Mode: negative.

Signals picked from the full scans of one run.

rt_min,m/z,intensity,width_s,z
4.17,703.197,2.2e1,5,-
4.17,655.240,1.5e1,4,-
4.18,207.025,3.9e1,3,-
4.18,223.066,2.4e1,5,-
4.18,468.000,2.4e1,2,-
4.18,450.051,1.3e1,5,-
4.19,635.145,8.1e0,6,-
4.19,729.237,5.0e1,4,-
4.20,563.104,5.3e1,5,-
4.20,351.154,2.1e1,5,-
4.21,447.048,5.8e1,6,-
4.21,137.011,5.4e1,4,-
4.21,149.024,2.0e1,3,-
4.21,863.228,1.6e1,4,-
4.22,863.261,1.6e1,4,-
4.22,434.060,1.4e1,4,-
4.23,301.117,4.0e1,3,-
4.24,747.236,4.4e1,5,-
4.24,372.043,3.7e1,7,-
4.24,784.134,2.1e1,7,-
4.25,181.009,1.6e1,4,-
4.25,695.071,4.8e1,3,-
4.25,519.153,3.7e1,3,-
4.25,390.127,3.5e1,7,-
4.25,661.127,3.2e1,4,-
4.25,361.142,2.8e1,3,-
4.25,799.310,1.4e1,5,-
4.26,691.110,7.2e1,2,-
4.26,656.136,3.7e1,3,-
4.26,195.063,2.1e1,4,-
4.26,955.294,1.3e1,5,-
4.26,117.928,9.1e0,7,-
4.27,613.205,3.6e1,3,-
4.27,711.084,3.0e1,4,-
4.28,694.087,4.3e1,3,-
4.29,667.197,7.1e1,3,-
4.29,161.044,6.3e1,4,-
4.29,335.041,4.6e1,4,-
4.29,610.150,3.2e1,3,-
4.29,1034.361,1.9e1,5,-
4.30,113.022,4.4e1,3,-
4.30,236.122,2.3e1,4,-
4.30,901.283,1.5e1,6,-
4.31,391.188,2.4e1,4,-
4.31,657.163,2.4e1,4,-
4.32,537.195,4.5e1,4,-
4.33,193.054,2.6e1,4,-
4.33,870.319,1.9e1,4,-
4.34,571.159,1.2e1,6,-
4.34,997.273,1.2e1,5,-
4.35,944.337,5.9e1,5,-
4.35,186.111,4.4e1,3,-
4.35,871.311,1.8e1,5,-
4.36,447.048,3.3e1,4,-
4.36,781.284,1.9e1,6,-
4.36,739.207,7.2e1,5,-
4.36,778.246,4.7e1,7,-
4.36,761.246,2.9e1,4,-
4.37,793.287,1.3e1,4,-
4.37,183.010,1.3e1,6,-
4.38,611.196,5.6e1,3,-
4.38,797.308,3.3e1,4,1
4.38,799.252,1.7e1,4,-
4.38,207.019,8.2e0,3,-
4.39,101.025,4.0e1,3,-
4.39,510.056,3.7e1,3,-
4.39,161.043,3.5e1,3,-
4.39,473.162,2.7e1,3,-
4.39,113.025,2.2e1,3,-
4.39,119.034,2.2e1,3,-
4.39,725.177,1.8e1,4,-
4.40,512.042,2.2e1,4,-
4.40,574.078,1.8e1,3,-
4.40,422.055,1.8e1,4,-
4.40,615.208,1.3e1,3,-
4.41,507.121,7.4e0,4,-
4.41,698.207,4.2e1,4,-
4.41,518.154,3.4e1,5,-
4.43,223.062,2.8e1,6,-
4.43,779.270,2.2e1,5,-
4.44,581.176,5.8e1,4,1
4.44,103.918,1.4e1,3,-
4.44,102.947,1.2e1,6,-
4.45,740.209,2.8e1,5,-
4.45,492.084,1.3e1,6,-
4.46,116.924,3.8e1,6,-
4.46,195.061,7.1e0,4,-
4.46,828.306,6.4e1,3,-
4.46,631.235,3.5e1,3,-
4.46,728.196,2.8e1,2,-
4.46,514.193,2.3e1,5,-
4.47,633.245,5.3e1,3,-
4.47,858.288,9.1e0,5,-
4.48,895.283,1.7e1,5,-
4.48,432.033,1.2e1,5,-
4.48,843.277,1.0e1,4,-
4.50,372.042,2.4e1,9,-
4.50,769.203,1.1e1,4,-
4.50,206.967,1.1e1,5,-
4.51,777.257,6.8e1,8,-
